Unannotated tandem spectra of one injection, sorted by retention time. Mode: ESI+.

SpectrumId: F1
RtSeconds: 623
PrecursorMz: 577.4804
mass: [80.9462, 87.0407, 107.0849, 156.1389, 215.0839, 253.1207, 264.2680, 278.2791, 282.2788, 286.1743, 292.2019, 298.2800, 298.3128, 413.0161, 450.3285, 456.4252, 460.3046, 509.1559, 510.0278, 521.4990, 557.4087, 557.5581, 560.5416, 561.5529, 562.5281, 574.2891, 574.3719, 575.0464, 575.3102, 575.3832, 575.8485, 577.4813]
int: [0.066, 0.054, 0.126, 0.106, 0.063, 0.075, 0.390, 0.063, 0.069, 0.052, 0.069, 0.089, 0.080, 0.063, 0.072, 0.169, 0.052, 0.060, 0.052, 0.052, 0.080, 0.057, 0.324, 0.046, 0.072, 0.072, 0.046, 0.069, 0.046, 0.481, 0.097, 1.000]

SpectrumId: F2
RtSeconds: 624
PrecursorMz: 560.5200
mass: [81.0302, 123.1129, 224.1375, 281.2424, 294.1370, 310.3060, 371.3381, 372.2371, 376.3612, 425.0012, 443.2007, 457.2837, 477.0783, 479.3242, 483.1984, 493.1979, 515.3181, 516.3139, 517.3668, 520.9631, 532.9911, 537.1317, 541.5197, 556.5474, 557.3634, 557.4352, 560.5211]
int: [0.067, 0.033, 0.031, 0.025, 0.030, 0.050, 0.033, 0.026, 0.044, 0.026, 0.038, 0.065, 0.031, 0.021, 0.022, 0.037, 0.065, 0.021, 0.033, 0.022, 0.038, 0.025, 0.022, 0.021, 0.042, 0.021, 1.000]

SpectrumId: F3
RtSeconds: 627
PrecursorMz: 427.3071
mass: [90.9807, 149.0596, 177.0864, 205.1129, 215.1837, 239.0850, 351.3074, 391.1672, 410.2848, 410.3962, 424.9648, 425.2866, 427.3021]
int: [0.068, 0.084, 0.053, 0.040, 0.073, 0.048, 0.048, 0.066, 0.066, 0.043, 0.043, 0.208, 1.000]

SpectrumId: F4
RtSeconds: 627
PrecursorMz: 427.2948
mass: [146.1050, 173.1248, 177.1242, 205.1263, 386.9839, 425.1730, 425.2223, 425.4008, 427.2999]
int: [0.069, 0.084, 0.087, 0.050, 0.075, 0.069, 0.087, 0.065, 1.000]

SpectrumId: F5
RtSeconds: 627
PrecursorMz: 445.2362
mass: [108.0793, 111.1132, 165.0935, 341.2064, 356.6917, 359.8946, 379.0663, 399.1968, 399.2378, 424.9711, 427.3613, 443.2758, 443.2965, 443.3345, 445.2389]
int: [0.056, 0.064, 0.068, 0.062, 0.092, 0.036, 0.036, 0.051, 0.297, 0.049, 0.038, 0.098, 0.122, 0.158, 1.000]

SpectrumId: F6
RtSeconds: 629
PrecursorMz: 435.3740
mass: [98.9833, 116.9937, 142.0558, 176.1412, 267.1589, 367.1338, 433.2403, 433.2870]
int: [1.000, 0.046, 0.063, 0.038, 0.061, 0.080, 0.053, 0.036]

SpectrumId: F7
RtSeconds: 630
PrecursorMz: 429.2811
mass: [137.0912, 149.0938, 162.0648, 165.0581, 172.0857, 183.0653, 194.0868, 227.0241, 289.2437, 329.2834, 386.1211, 395.7499, 411.3465, 427.3018, 429.2794]
int: [0.082, 0.064, 0.079, 0.046, 0.046, 0.092, 0.066, 0.051, 0.056, 0.048, 0.046, 0.054, 0.059, 1.000, 0.658]

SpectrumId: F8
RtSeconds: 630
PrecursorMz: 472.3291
mass: [84.0800, 89.0598, 98.0353, 219.1432, 240.1498, 256.1450, 268.0624, 273.9070, 405.1792, 413.8549, 435.3647, 466.2490, 467.5061, 469.4654, 470.2497]
int: [0.732, 0.561, 0.634, 0.732, 0.561, 0.610, 0.634, 0.537, 0.512, 0.903, 0.537, 0.561, 0.512, 0.512, 1.000]

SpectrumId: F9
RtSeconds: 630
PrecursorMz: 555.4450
mass: [90.0586, 122.0920, 124.0833, 133.0920, 203.1269, 251.1685, 255.2313, 256.2612, 269.2626, 270.2772, 272.2907, 280.2946, 285.0172, 287.1542, 287.1910, 297.2467, 297.3016, 298.3166, 301.2088, 309.2804, 313.2083, 314.3067, 355.0878, 450.1841, 495.2425, 495.3306, 511.3370, 519.5044, 534.5323, 536.5350, 537.5389, 540.4622, 551.8323, 552.3981, 553.2556, 553.3449]
int: [0.412, 0.309, 0.529, 0.426, 0.515, 0.338, 0.618, 0.721, 0.397, 0.779, 0.294, 0.721, 0.412, 0.779, 0.897, 0.368, 0.338, 0.309, 0.618, 0.471, 0.368, 0.574, 0.471, 0.324, 0.412, 0.338, 0.368, 0.426, 0.809, 1.000, 0.868, 0.324, 0.471, 0.368, 0.382, 0.441]

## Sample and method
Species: Homo sapiens
MS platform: maXis impact HD
Study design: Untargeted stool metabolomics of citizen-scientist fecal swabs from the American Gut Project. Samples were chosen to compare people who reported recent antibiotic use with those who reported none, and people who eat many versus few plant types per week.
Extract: 90% ethanol-water
Method: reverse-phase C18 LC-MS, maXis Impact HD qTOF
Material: stool (fecal swab)
Dataset: American Gut Phase 1 - Metabolomics
